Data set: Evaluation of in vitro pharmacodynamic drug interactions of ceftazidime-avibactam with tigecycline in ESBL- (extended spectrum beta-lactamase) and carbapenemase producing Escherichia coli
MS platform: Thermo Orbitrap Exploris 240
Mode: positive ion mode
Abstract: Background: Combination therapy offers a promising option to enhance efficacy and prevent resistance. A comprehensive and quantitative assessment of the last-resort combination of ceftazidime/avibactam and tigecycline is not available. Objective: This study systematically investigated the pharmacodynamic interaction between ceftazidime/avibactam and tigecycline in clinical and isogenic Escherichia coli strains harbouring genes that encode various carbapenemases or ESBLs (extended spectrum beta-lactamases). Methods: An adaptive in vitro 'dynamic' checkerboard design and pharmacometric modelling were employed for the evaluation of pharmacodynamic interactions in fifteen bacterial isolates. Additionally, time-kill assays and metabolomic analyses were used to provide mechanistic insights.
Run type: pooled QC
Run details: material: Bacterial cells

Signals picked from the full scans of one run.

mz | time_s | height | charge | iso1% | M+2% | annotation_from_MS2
72.081 | 400 | 2.0e8 | 1 | 0 | - |
358.197 | 400 | 2.7e7 | 1 | 17 | 1 |
118.086 | 401 | 4.0e8 | - | - | - |
72.081 | 401 | 2.0e8 | 1 | 0 | - |
70.065 | 401 | 4.1e7 | - | - | - |
73.084 | 401 | 8.8e6 | 1 | 3 | - |
132.102 | 402 | 2.4e7 | - | - | - |
116.070 | 403 | 8.1e8 | - | - | - |
122.081 | 403 | 1.1e7 | - | - | - |
116.070 | 404 | 6.2e8 | - | - | - |
70.065 | 406 | 1.2e8 | - | - | - |
497.271 | 407 | 2.1e7 | 1 | 23 | 4 |
70.065 | 408 | 1.7e8 | 1 | 5 | - |
117.074 | 408 | 7.4e7 | 1 | 2 | - |
70.065 | 410 | 1.8e8 | 1 | 5 | - |
117.074 | 410 | 8.4e7 | 1 | 2 | 1 |
116.072 | 410 | 3.4e7 | - | - | - |
189.123 | 410 | 1.7e7 | - | - | - |
70.065 | 411 | 2.0e8 | 1 | 4 | - |
116.073 | 411 | 1.1e7 | - | - | - |
116.070 | 413 | 1.5e9 | 1 | 0 | - |
360.213 | 413 | 1.9e8 | 1 | 15 | 1 |
281.149 | 413 | 5.8e7 | 1 | 15 | 1 | Val-Tyr, C14H20N2O4 [M+H]+
719.418 | 413 | 2.0e7 | 1 | 37 | 8 | C32H59N6O12+
343.197 | 413 | 1.8e7 | 1 | 17 | - | C15H27N4O5+
382.195 | 413 | 1.2e7 | 1 | 19 | - | C16H29N3NaO6+
424.208 | 414 | 8.8e6 | 1 | 19 | - |
717.402 | 415 | 8.2e6 | 1 | 31 | - |
158.092 | 416 | 1.8e7 | 1 | 6 | - | C6H12N3O2+
122.081 | 416 | 1.0e7 | - | - | - |
116.070 | 417 | 1.4e9 | 1 | 0 | - |
358.197 | 417 | 1.5e8 | 1 | 16 | 1 |
70.065 | 419 | 1.3e8 | 1 | 6 | - |
233.149 | 419 | 3.3e7 | 1 | 11 | - |
387.224 | 419 | 1.1e7 | - | - | - | C17H31N4O6+
162.112 | 420 | 8.7e7 | 1 | 9 | 1 | C7H16NO3+
86.096 | 420 | 1.1e7 | - | - | - | C5H12N+
122.081 | 421 | 1.2e7 | - | - | - |
162.112 | 422 | 1.0e8 | 1 | 8 | 1 |
117.074 | 422 | 3.0e7 | - | - | - |
228.145 | 422 | 3.4e7 | 1 | 9 | - | C9H18N5O2+
223.108 | 422 | 1.4e7 | 1 | 13 | - |
279.137 | 422 | 9.0e6 | 1 | 12 | 5 | C11H23N2O4S+
237.087 | 422 | 8.3e6 | 1 | 13 | - |
72.081 | 424 | 1.8e7 | - | - | - |
132.102 | 425 | 2.5e7 | - | - | - |
424.208 | 425 | 1.7e7 | 1 | 21 | 3 |
117.074 | 427 | 1.3e7 | - | - | - |
221.095 | 428 | 2.0e7 | 1 | 8 | 5 | C8H17N2O3S+
132.102 | 429 | 2.5e7 | - | - | - |
122.081 | 429 | 1.2e7 | - | - | - |
300.203 | 429 | 1.1e7 | 1 | 14 | 2 | C13H26N5O3+
116.070 | 431 | 1.7e8 | - | - | - |
441.234 | 431 | 2.3e7 | 1 | 20 | 4 | C20H33N4O7+
320.171 | 432 | 7.0e7 | 1 | 15 | 1 | C15H22N5O3+
122.081 | 432 | 1.2e7 | - | - | - |
279.134 | 434 | 3.9e8 | 1 | 15 | 1 |
344.181 | 434 | 9.4e6 | 1 | 17 | - |
219.134 | 435 | 2.3e8 | 1 | 9 | 1 | C9H19N2O4+
233.149 | 436 | 6.1e7 | 1 | 10 | - |
86.096 | 436 | 2.4e7 | - | - | - | C5H12N+
192.087 | 437 | 1.1e7 | 1 | 7 | - | C7H14NO5+
122.081 | 437 | 1.2e7 | - | - | - |
189.123 | 438 | 2.0e8 | 1 | 0 | - |
382.245 | 438 | 7.9e7 | 1 | 18 | 2 | C18H32N5O4+
414.234 | 438 | 7.6e7 | 1 | 19 | 2 |
436.216 | 438 | 1.8e7 | 1 | 18 | - |
190.127 | 438 | 1.8e7 | 1 | 3 | - |
173.128 | 438 | 9.1e6 | 1 | 12 | - | C8H17N2O2+
239.114 | 439 | 3.1e7 | 1 | 11 | 7 | C10H15N4O3+
213.123 | 440 | 5.0e7 | 1 | 10 | 1 | C10H17N2O3+
221.095 | 441 | 6.2e7 | 1 | 8 | 4 |
150.058 | 441 | 1.2e7 | - | - | - |
243.134 | 442 | 8.8e7 | 1 | 12 | 1 | C11H19N2O4+
261.144 | 442 | 6.2e7 | 1 | 11 | - |
253.118 | 443 | 2.5e7 | 1 | 12 | - | C12H17N2O4+
116.070 | 444 | 1.1e8 | - | - | - |
382.197 | 444 | 1.4e7 | 1 | 17 | 2 | C18H28N3O6+
300.203 | 444 | 1.2e7 | 1 | 13 | 3 | C13H26N5O3+
132.102 | 446 | 2.3e7 | - | - | - |
165.054 | 446 | 1.5e7 | - | - | - |
270.156 | 447 | 7.6e7 | 1 | 11 | 1 | C11H20N5O3+
290.171 | 447 | 2.3e7 | 1 | 13 | 2 |
469.255 | 447 | 1.5e7 | 1 | 27 | - |
72.081 | 447 | 1.4e7 | - | - | - |
219.134 | 448 | 1.5e8 | - | - | - |
328.127 | 448 | 4.5e7 | 1 | 13 | 5 | C12H23KN3O5+
292.165 | 449 | 7.2e7 | 1 | 14 | 1 | C15H22N3O3+
200.139 | 449 | 5.0e7 | 1 | 9 | 1 | C9H18N3O2+
257.090 | 449 | 1.3e7 | 1 | 11 | 7 |
551.128 | 450 | 1.3e7 | 1 | 19 | 19 |
295.045 | 450 | 8.2e6 | 1 | 10 | 17 |
118.086 | 450 | 1.6e7 | - | - | - |
182.081 | 451 | 7.2e7 | 1 | 10 | 1 |
165.054 | 451 | 1.7e7 | 1 | 11 | 1 |
295.129 | 452 | 1.5e7 | 1 | 15 | - |
382.197 | 452 | 1.2e7 | 1 | 21 | 3 | C18H28N3O6+
344.181 | 453 | 2.3e7 | 1 | 15 | 2 |
257.993 | 453 | 1.1e7 | 1 | 10 | 15 |
86.096 | 457 | 1.0e7 | - | - | - | C5H12N+
72.081 | 457 | 8.8e6 | - | - | - |
189.123 | 460 | 2.6e7 | 1 | 8 | - |
86.096 | 460 | 1.2e7 | - | - | - | C5H12N+
242.150 | 460 | 8.2e6 | 1 | 11 | - | C11H20N3O3+
279.134 | 462 | 1.8e7 | 1 | 14 | - |
251.106 | 463 | 7.3e7 | 1 | 9 | 4 | C9H19N2O4S+
116.070 | 464 | 8.5e7 | - | - | - |
132.102 | 464 | 2.1e7 | - | - | - |
122.081 | 464 | 1.4e7 | - | - | - |
382.197 | 464 | 8.6e6 | 1 | 20 | 2 | C18H28N3O6+
219.134 | 465 | 5.4e7 | 1 | 9 | 1 |
86.096 | 465 | 9.7e6 | - | - | - | C5H12N+
72.081 | 465 | 8.4e6 | - | - | - |
214.130 | 466 | 6.3e7 | 1 | 8 | - | C8H16N5O2+
258.156 | 468 | 6.7e7 | 1 | 10 | - | C10H20N5O3+
221.095 | 468 | 1.4e7 | 1 | 8 | 4 | C8H17N2O3S+
116.070 | 469 | 7.9e7 | - | - | - |
132.102 | 469 | 1.9e7 | - | - | - |
414.234 | 470 | 1.0e7 | 1 | 19 | 2 |
270.156 | 471 | 4.5e7 | 1 | 10 | 1 | C11H20N5O3+
213.123 | 472 | 1.5e7 | 1 | 10 | - | C10H17N2O3+
360.213 | 474 | 3.6e7 | 1 | 16 | 2 |
401.287 | 474 | 2.3e7 | 1 | 19 | 2 | C18H37N6O4+
116.070 | 475 | 7.1e7 | - | - | - |
251.106 | 476 | 2.9e7 | 1 | 10 | 4 | C9H19N2O4S+
189.123 | 476 | 2.5e7 | 1 | 8 | - |
132.102 | 477 | 1.9e7 | - | - | - |
122.081 | 477 | 1.4e7 | 1 | 5 | - |
118.086 | 477 | 1.3e7 | - | - | - |
373.281 | 478 | 1.3e7 | 1 | 20 | 2 |
295.129 | 479 | 1.1e7 | 1 | 15 | - |
187.107 | 480 | 4.4e8 | 1 | 9 | 1 |
358.197 | 480 | 2.1e7 | 1 | 16 | 1 |
116.070 | 481 | 6.3e7 | 1 | 0 | - |
70.065 | 481 | 1.8e7 | - | - | - |
192.086 | 484 | 1.4e7 | - | - | - | C7H14NO5+
219.134 | 485 | 4.7e7 | 1 | 9 | 1 |
192.086 | 487 | 1.7e7 | 1 | 8 | - | C7H14NO5+
261.144 | 490 | 2.0e7 | 1 | 12 | 13 |
189.123 | 490 | 1.8e7 | 1 | 8 | - |
279.137 | 490 | 1.1e7 | 1 | 13 | - | C11H23N2O4S+
186.124 | 490 | 1.0e7 | 1 | 8 | - | C8H16N3O2+
243.134 | 490 | 9.6e6 | 1 | 11 | - | C11H19N2O4+
249.090 | 490 | 8.7e6 | 1 | 10 | 4 | C9H17N2O4S+
158.964 | 495 | 2.4e7 | 1 | 2 | 1 |
420.885 | 495 | 1.1e7 | 1 | 6 | 32 |
226.951 | 496 | 8.6e7 | 1 | 3 | 1 |
430.913 | 496 | 2.1e7 | 1 | 7 | 3 |
362.926 | 496 | 1.6e7 | 1 | 6 | 2 |
498.901 | 496 | 1.4e7 | 1 | 8 | 3 |
566.888 | 496 | 1.0e7 | 1 | 8 | 4 |
488.872 | 496 | 9.0e6 | 1 | 7 | 31 |
90.977 | 497 | 3.2e7 | 1 | 1 | - |
216.923 | 500 | 2.5e7 | 1 | 2 | 34 |
122.081 | 501 | 9.9e6 | - | - | - |
80.948 | 502 | 2.2e7 | - | - | - |
116.070 | 504 | 2.7e7 | - | - | - |
132.102 | 504 | 8.7e6 | - | - | - | C6H14NO2+
116.070 | 511 | 4.2e7 | - | - | - |
357.213 | 512 | 9.5e6 | 1 | 17 | - | C16H29N4O5+
132.102 | 513 | 1.4e7 | - | - | - |
122.081 | 513 | 1.3e7 | - | - | - |
219.134 | 513 | 1.3e7 | - | - | - | C9H19N2O4+
243.134 | 513 | 8.5e6 | 1 | 12 | - | C11H19N2O4+
116.070 | 516 | 4.7e7 | - | - | - |
118.086 | 516 | 8.6e6 | - | - | - |
219.134 | 517 | 2.7e7 | 1 | 8 | 1 | C9H19N2O4+
267.109 | 517 | 1.3e7 | 1 | 11 | - |
132.102 | 518 | 1.4e7 | 1 | 8 | - |
187.108 | 520 | 8.4e7 | 1 | 8 | 1 |
118.086 | 523 | 9.1e6 | - | - | - |
269.161 | 524 | 2.2e8 | 1 | 13 | - |
90.055 | 527 | 8.0e6 | - | - | - |
90.055 | 529 | 2.4e7 | - | - | - |
132.065 | 529 | 2.0e7 | 1 | 5 | 1 |
344.181 | 530 | 5.0e7 | 1 | 15 | 1 |
247.129 | 530 | 2.1e7 | 1 | 11 | 1 | C10H19N2O5+
118.086 | 531 | 8.5e6 | 1 | 6 | 21 |
175.108 | 532 | 1.2e7 | 1 | 7 | - |
90.055 | 533 | 5.4e7 | 1 | 5 | - |
244.140 | 533 | 4.8e7 | 1 | 8 | - | C9H18N5O3+
122.081 | 533 | 4.1e7 | - | - | - |
132.077 | 533 | 1.5e7 | 1 | 4 | - |
366.213 | 533 | 9.8e6 | 1 | 21 | - |
205.118 | 534 | 4.3e7 | 1 | 7 | 1 |
104.070 | 536 | 2.1e7 | - | - | - | C4H10NO2+
283.126 | 536 | 1.5e7 | 1 | 12 | - | C11H20N2NaO5+
90.055 | 536 | 8.0e7 | 1 | 3 | - |
360.268 | 538 | 1.9e7 | 1 | 9 | - |
104.071 | 539 | 1.1e8 | 1 | 5 | - | C4H10NO2+
122.079 | 539 | 2.3e7 | - | - | - |
122.084 | 539 | 1.3e7 | - | - | - |
122.078 | 539 | 8.9e6 | - | - | - |
122.081 | 541 | 1.8e9 | 1 | 4 | 1 |
104.070 | 541 | 1.3e8 | 1 | 4 | - | C4H10NO2+
123.084 | 541 | 7.6e7 | 1 | 2 | 1 |
261.144 | 542 | 1.6e8 | 1 | 10 | - | C11H21N2O5+
359.265 | 542 | 1.1e8 | - | - | - |
102.055 | 544 | 1.1e7 | 1 | 6 | 5 |
385.255 | 544 | 8.1e6 | 1 | 18 | - | C17H33N6O4+
